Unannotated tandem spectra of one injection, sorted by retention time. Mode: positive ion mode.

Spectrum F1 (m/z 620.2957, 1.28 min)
125.991:0.06 204.973:0.04 247.934:0.03
248.980:0.04 269.937:0.06 274.933:0.04
287.949:0.07 289.942:0.11 290.928:0.05
291.940:0.06 309.951:0.04 311.949:0.04
329.957:0.04 331.954:0.14 336.947:0.03
349.964:0.04 351.961:0.12 352.947:0.05
353.955:0.06 354.941:0.04 371.970:0.03
391.973:0.04 393.972:0.24 395.967:0.04
411.983:0.03 413.978:0.16 414.968:0.03
415.972:0.15 455.991:0.20 457.984:0.05
475.994:0.23 477.988:0.44 478.988:0.04
540.006:1.00 541.004:0.12 558.017:0.33

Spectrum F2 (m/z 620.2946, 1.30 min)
125.992:0.05 245.938:0.03 269.940:0.07
274.934:0.03 287.949:0.05 289.943:0.07
290.007:0.03 290.929:0.06 291.939:0.06
309.954:0.04 311.946:0.04 329.958:0.05
331.955:0.13 333.947:0.07 349.966:0.03
351.959:0.09 352.944:0.04 353.956:0.05
354.943:0.03 373.966:0.05 391.976:0.04
393.971:0.25 395.966:0.04 413.977:0.15
415.973:0.15 416.955:0.03 455.988:0.20
456.994:0.03 457.983:0.07 475.994:0.21
477.990:0.42 478.983:0.04 540.005:1.00
541.009:0.07 558.016:0.35 602.016:0.04

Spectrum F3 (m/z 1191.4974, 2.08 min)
337.252:0.14 338.257:0.03 460.249:0.05
462.267:1.00 463.270:0.29 464.267:0.09
478.263:0.13 479.263:0.04 480.277:0.64
481.280:0.22 482.278:0.05 496.272:0.07
497.274:0.02 498.287:0.63 499.290:0.17
500.289:0.06 514.282:0.08 516.297:0.14
517.301:0.04 995.565:0.03 996.571:0.02
1011.561:0.02 1013.578:0.13 1014.579:0.07
1015.579:0.03 1029.570:0.04 1030.572:0.03
1031.586:0.12 1032.586:0.07 1033.594:0.04
1093.530:0.03 1094.533:0.03 1109.525:0.02
1111.540:0.09 1112.542:0.04 1113.547:0.03

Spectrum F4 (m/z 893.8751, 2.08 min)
126.022:0.04 208.064:0.04 209.132:0.02
227.143:0.03 227.181:0.01 319.240:0.04
320.243:0.01 335.234:0.03 336.241:0.01
337.252:0.20 338.256:0.07 352.158:0.02
353.249:0.01 420.219:0.01 460.250:0.05
461.255:0.02 462.267:1.00 463.270:0.29
464.267:0.09 465.267:0.02 478.261:0.10
479.263:0.03 480.277:0.42 481.280:0.14
482.275:0.03 496.270:0.03 497.275:0.01
498.287:0.26 499.289:0.07 500.288:0.02
514.282:0.02 515.288:0.01 516.297:0.04
517.300:0.02 594.238:0.01 596.257:0.01

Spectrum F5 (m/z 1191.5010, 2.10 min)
126.022:0.01 319.240:0.02 337.252:0.12
338.255:0.03 460.254:0.02 462.267:1.00
463.270:0.30 464.268:0.07 478.260:0.04
480.277:0.70 481.280:0.20 482.279:0.06
483.274:0.02 496.271:0.02 498.287:0.56
499.289:0.17 500.289:0.05 501.286:0.02
514.280:0.03 516.298:0.16 517.302:0.05
596.258:0.02 995.559:0.02 1013.574:0.12
1014.576:0.07 1015.577:0.04 1029.564:0.02
1031.584:0.11 1032.589:0.08 1033.593:0.03
1034.598:0.01 1093.529:0.03 1111.540:0.09
1112.547:0.05 1113.551:0.03 1191.500:0.03

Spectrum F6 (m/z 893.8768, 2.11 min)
126.022:0.04 145.102:0.01 208.067:0.02
213.163:0.01 227.141:0.03 227.179:0.02
229.161:0.02 248.094:0.01 319.241:0.07
320.246:0.02 335.235:0.01 337.253:0.19
338.255:0.05 339.260:0.01 352.156:0.01
420.218:0.01 460.248:0.02 462.266:1.00
463.269:0.30 464.269:0.10 465.267:0.02
478.262:0.04 480.276:0.47 481.280:0.13
482.278:0.04 496.267:0.01 498.286:0.26
499.289:0.09 500.283:0.03 514.283:0.02
516.296:0.05 517.300:0.03

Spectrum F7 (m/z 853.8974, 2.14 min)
120.080:0.03 126.021:0.06 161.133:0.03
199.152:0.03 208.062:0.04 227.141:0.10
227.179:0.03 228.095:0.03 262.109:0.04
287.176:0.04 298.182:0.03 300.123:0.03
301.162:0.03 304.174:0.03 319.240:0.05
320.244:0.04 321.242:0.04 337.250:0.23
338.258:0.08 339.257:0.03 342.175:0.03
409.217:0.03 462.266:1.00 463.271:0.31
464.267:0.14 465.260:0.04 478.258:0.05
480.276:0.45 481.277:0.15 482.281:0.03
498.290:0.24 499.295:0.06 514.274:0.03
516.304:0.08 517.299:0.04 553.809:0.04

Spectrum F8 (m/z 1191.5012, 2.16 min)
126.023:0.02 319.237:0.03 337.254:0.11
338.258:0.03 460.253:0.03 461.253:0.04
462.266:1.00 463.268:0.30 464.267:0.11
478.261:0.08 480.278:0.75 481.279:0.28
482.277:0.08 496.273:0.06 498.286:0.64
499.211:0.03 499.289:0.18 500.283:0.04
514.279:0.03 516.297:0.13 517.298:0.04
520.268:0.03 995.562:0.03 997.574:0.03
1013.572:0.11 1014.583:0.08 1015.584:0.04
1030.565:0.04 1031.589:0.13 1032.587:0.08
1033.589:0.04 1093.537:0.03 1094.533:0.02
1111.543:0.08 1112.545:0.07 1113.547:0.03

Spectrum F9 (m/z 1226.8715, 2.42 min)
159.117:0.01 313.217:0.01 337.253:0.04
338.256:0.01 343.263:0.01 355.264:0.67
356.267:0.15 357.269:0.02 373.240:0.03
373.275:1.00 374.278:0.24 375.281:0.03
391.285:0.17 392.287:0.05 409.294:0.03
817.579:0.06 818.583:0.04

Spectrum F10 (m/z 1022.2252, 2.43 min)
159.118:0.03 161.134:0.01 173.133:0.01
313.217:0.02 319.242:0.02 337.252:0.08
338.256:0.02 343.263:0.02 345.278:0.01
355.264:0.85 356.267:0.19 357.268:0.03
373.274:1.00 374.277:0.22 375.279:0.03
391.283:0.15 392.286:0.04 409.294:0.03
817.579:0.02 818.585:0.02

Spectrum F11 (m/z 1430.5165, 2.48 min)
135.118:0.02 217.084:0.02 319.253:0.02
337.251:0.06 338.262:0.02 353.248:0.03
354.249:0.02 355.263:0.40 356.266:0.13
357.269:0.03 371.258:0.10 372.256:0.02
373.273:1.00 374.276:0.31 375.278:0.09
389.269:0.15 390.275:0.04 391.284:0.48
392.284:0.12 393.287:0.03 407.279:0.39
408.283:0.11 409.294:0.09 410.291:0.03
462.273:0.02 520.271:0.03 533.309:0.02
613.282:0.02 799.573:0.02 815.564:0.06
816.446:0.02 816.567:0.02 817.580:0.27
818.583:0.17 819.584:0.04 820.583:0.02

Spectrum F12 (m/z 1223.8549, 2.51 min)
159.117:0.02 337.252:0.05 338.255:0.02
343.263:0.02 353.246:0.02 355.264:0.54
356.267:0.12 357.270:0.02 371.258:0.08
372.261:0.02 373.274:1.00 374.277:0.21
375.280:0.03 389.268:0.05 390.271:0.02
391.284:0.71 392.287:0.15 393.290:0.02
407.279:0.08 408.282:0.02 799.569:0.01
817.579:0.10 818.581:0.04

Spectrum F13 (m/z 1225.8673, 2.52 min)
159.118:0.02 319.242:0.01 337.253:0.05
338.256:0.02 343.263:0.01 353.248:0.01
355.264:0.54 356.267:0.15 357.271:0.02
371.258:0.06 372.261:0.01 373.274:1.00
374.277:0.23 375.280:0.03 389.268:0.04
390.273:0.01 391.284:0.61 392.287:0.16
393.289:0.03 407.280:0.05 408.282:0.01
817.577:0.07 818.582:0.04 819.584:0.02

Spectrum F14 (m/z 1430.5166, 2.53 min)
145.101:0.01 159.120:0.02 193.120:0.01
199.150:0.01 231.142:0.01 287.196:0.01
337.254:0.08 338.255:0.02 343.262:0.02
355.263:0.50 356.266:0.15 357.268:0.02
371.261:0.04 372.262:0.02 373.273:1.00
374.277:0.29 375.280:0.04 389.268:0.04
390.266:0.03 391.283:0.86 392.287:0.21
393.292:0.05 407.278:0.07 408.282:0.03
409.289:0.02 410.300:0.02 414.313:0.01
431.278:0.02 432.290:0.01 498.288:0.01
799.569:0.02 800.560:0.01 815.558:0.03
817.581:0.15 818.586:0.10 819.584:0.04

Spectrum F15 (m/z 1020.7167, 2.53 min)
133.106:0.01 159.117:0.04 161.133:0.02
173.133:0.02 175.149:0.01 191.145:0.01
193.122:0.02 195.141:0.01 207.139:0.01
213.165:0.02 255.211:0.01 319.241:0.03
337.252:0.11 338.254:0.03 343.262:0.02
344.267:0.01 355.263:0.76 356.266:0.20
357.269:0.03 371.258:0.02 372.263:0.01
373.273:1.00 374.276:0.29 375.279:0.05
389.268:0.01 391.284:0.58 392.288:0.13
393.290:0.02 462.263:0.02 480.279:0.01
498.288:0.02 516.297:0.01 597.268:0.01
817.578:0.04 818.583:0.02 819.586:0.01

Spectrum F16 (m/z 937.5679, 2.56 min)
145.104:0.04 159.115:0.03 199.149:0.02
211.154:0.02 255.214:0.05 269.186:0.03
337.255:0.06 338.260:0.03 353.248:0.04
355.264:0.43 356.266:0.09 371.259:0.05
372.261:0.05 373.272:0.38 374.275:0.07
375.279:0.04 389.272:0.03 390.274:0.02
391.284:0.08 392.283:0.03 393.285:0.03
395.294:0.20 396.299:0.05 397.309:0.30
398.313:0.06 407.285:0.04 409.294:0.03
411.288:0.05 412.294:0.02 413.305:1.00
414.307:0.23 415.319:0.36 416.323:0.15
417.338:0.03 431.314:0.08 432.317:0.05

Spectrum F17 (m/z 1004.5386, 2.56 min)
299.137:0.06 303.140:0.05 319.242:0.03
335.243:0.03 337.253:0.20 338.260:0.08
355.263:0.09 357.273:0.03 389.254:0.03
397.315:0.06 398.316:0.03 413.307:0.03
415.317:0.08 416.325:0.04 460.249:0.06
461.256:0.06 462.267:1.00 463.272:0.29
464.274:0.15 465.280:0.06 478.262:0.14
479.267:0.03 480.277:0.48 481.281:0.23
482.288:0.07 496.270:0.05 497.260:0.05
498.286:0.42 499.291:0.12 500.295:0.03
514.281:0.05 516.290:0.04 559.342:0.03
594.244:0.05 596.257:0.03 596.304:0.03

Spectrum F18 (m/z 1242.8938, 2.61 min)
355.263:0.08 356.267:0.02 373.274:1.00
374.277:0.23 375.281:0.03 391.284:0.10
392.287:0.02 409.295:0.02 426.321:0.27
427.324:0.08 431.276:0.04 799.569:0.05
800.573:0.02 817.580:0.23 818.583:0.11
819.585:0.03 834.607:0.01 839.564:0.01

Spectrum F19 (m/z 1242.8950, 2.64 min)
355.263:0.17 356.266:0.04 371.258:0.01
373.274:1.00 374.277:0.23 375.281:0.05
389.269:0.03 391.283:0.11 392.286:0.04
407.276:0.02 409.294:0.02 424.304:0.03
425.307:0.01 426.321:0.36 427.323:0.10
428.325:0.02 429.262:0.08 430.262:0.02
431.277:0.23 432.279:0.04 449.287:0.05
630.392:0.01 630.897:0.01 631.401:0.02
631.894:0.01 631.901:0.01 781.560:0.01
799.570:0.05 800.574:0.04 817.579:0.19
818.582:0.09 819.585:0.03 834.608:0.01
835.601:0.01 837.541:0.02 839.559:0.01

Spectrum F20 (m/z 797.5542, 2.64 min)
133.101:0.04 135.117:0.03 145.102:0.05
147.117:0.06 159.116:0.06 161.133:0.05
181.123:0.03 185.132:0.04 193.122:0.04
195.138:0.04 199.148:0.03 207.139:0.03
213.162:0.04 223.170:0.03 231.173:0.03
245.155:0.05 247.169:0.08 259.172:0.03
261.186:0.06 335.236:0.09 337.252:0.05
343.263:0.06 353.247:0.28 354.251:0.07
355.263:0.99 356.266:0.21 357.275:0.09
371.258:0.24 372.261:0.05 373.274:1.00
374.277:0.25 375.282:0.04 389.269:0.23
390.271:0.07 391.280:0.05 407.273:0.04

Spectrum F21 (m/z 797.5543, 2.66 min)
105.073:0.03 121.100:0.04 135.116:0.04
157.102:0.04 159.118:0.05 161.134:0.06
173.132:0.05 185.131:0.03 195.140:0.05
199.148:0.05 207.139:0.06 213.164:0.06
221.151:0.04 227.181:0.03 231.176:0.04
245.154:0.04 247.169:0.06 261.184:0.04
273.189:0.03 319.239:0.05 335.238:0.07
337.253:0.09 343.262:0.05 353.248:0.19
354.251:0.07 355.263:1.00 356.266:0.17
357.276:0.20 371.258:0.24 372.261:0.05
373.274:0.82 374.277:0.12 389.268:0.18
390.269:0.07 391.283:0.03 407.275:0.03

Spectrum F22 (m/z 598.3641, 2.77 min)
124.076:0.03 126.091:0.01 180.103:1.00
181.106:0.19 182.108:0.03 303.171:0.12
304.174:0.06 305.180:0.02 345.178:0.02
470.262:0.02 471.266:0.01

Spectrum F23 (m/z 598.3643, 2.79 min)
124.076:0.04 126.090:0.01 166.086:0.01
180.103:1.00 181.106:0.22 182.108:0.03
303.170:0.11 304.173:0.08 305.178:0.03
345.177:0.03 470.262:0.03 471.268:0.02

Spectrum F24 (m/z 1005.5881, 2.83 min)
126.087:0.04 161.085:0.05 202.082:0.05
281.147:0.04 303.172:0.08 313.151:0.51
314.154:0.16 315.162:0.10 325.154:0.22
326.155:0.08 327.165:0.06 373.277:0.06
407.296:0.05 462.267:0.27 463.264:0.12
464.284:0.15 465.293:0.04 480.278:0.23
481.276:0.04 482.286:0.06 483.296:0.05
498.287:0.20 499.289:0.06 500.306:0.06
501.303:0.05 533.330:0.05 597.330:0.04
615.231:0.10 615.313:1.00 616.246:0.07
616.317:0.34 617.331:0.36 618.327:0.14
619.353:0.06 717.871:0.04 983.475:0.05

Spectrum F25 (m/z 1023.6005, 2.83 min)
202.085:0.14 301.223:0.05 313.154:0.42
314.156:0.09 325.154:0.41 326.155:0.08
355.271:0.06 373.271:0.05 413.261:0.05
458.328:0.05 462.265:0.09 464.284:0.05
480.281:0.11 481.227:0.07 483.232:0.05
490.234:0.09 498.286:0.08 499.294:0.08
516.294:0.07 518.297:0.05 520.277:0.12
520.511:0.16 521.272:0.05 521.504:0.06
533.323:0.06 538.283:0.05 598.252:0.05
613.276:0.06 615.315:1.00 616.316:0.38
617.329:0.52 618.218:0.05 618.328:0.08
631.279:0.10 632.298:0.06 655.295:0.06

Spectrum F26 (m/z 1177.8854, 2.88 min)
135.117:0.01 161.136:0.01 195.141:0.02
201.164:0.01 215.180:0.01 229.195:0.02
243.186:0.01 243.213:0.01 261.180:0.01
321.255:0.02 339.269:0.07 340.273:0.02
357.279:1.00 358.282:0.23 359.286:0.04
375.289:0.22 376.293:0.04 377.292:0.01
393.299:0.01

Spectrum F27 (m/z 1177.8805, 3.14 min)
107.087:0.02 135.118:0.02 147.117:0.02
151.111:0.01 175.150:0.02 177.128:0.01
193.126:0.01 195.141:0.01 203.179:0.02
215.180:0.01 229.194:0.01 235.163:0.02
247.166:0.02 249.183:0.01 275.197:0.04
309.259:0.02 321.259:0.03 327.270:0.01
337.254:0.01 339.268:0.04 340.273:0.02
355.265:0.10 356.268:0.02 357.156:0.01
357.279:1.00 358.282:0.34 359.284:0.04
373.273:0.13 374.280:0.03 375.289:0.11
376.290:0.03 391.282:0.06 393.298:0.02
749.553:0.02 783.564:0.01 785.583:0.01

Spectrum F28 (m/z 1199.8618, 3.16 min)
413.266:0.13 414.268:0.04 415.283:1.00
416.285:0.23 417.289:0.03 433.292:0.10
434.295:0.02 805.555:0.01 807.572:0.14
808.576:0.07 809.577:0.02

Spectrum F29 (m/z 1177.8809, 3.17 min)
339.268:0.03 340.272:0.01 357.280:1.00
358.283:0.22 359.286:0.02 375.290:0.18
376.292:0.04 393.299:0.02 767.580:0.02
785.591:0.12 786.594:0.05 787.596:0.01

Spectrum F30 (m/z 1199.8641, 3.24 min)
413.266:0.20 414.269:0.06 415.282:1.00
416.285:0.24 417.288:0.03 433.293:0.22
434.296:0.06 435.300:0.01 805.558:0.01
807.572:0.16 808.575:0.07 809.580:0.03

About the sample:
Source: Mus musculus
MS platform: impact
Study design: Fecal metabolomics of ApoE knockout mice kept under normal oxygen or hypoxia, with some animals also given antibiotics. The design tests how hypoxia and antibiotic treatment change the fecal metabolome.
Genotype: ApoE knockout
Material: feces
Data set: ApoE-Knockout Mice Hypoxia Antibiotics
Tags: Fecal, Mouse, Hypoxia
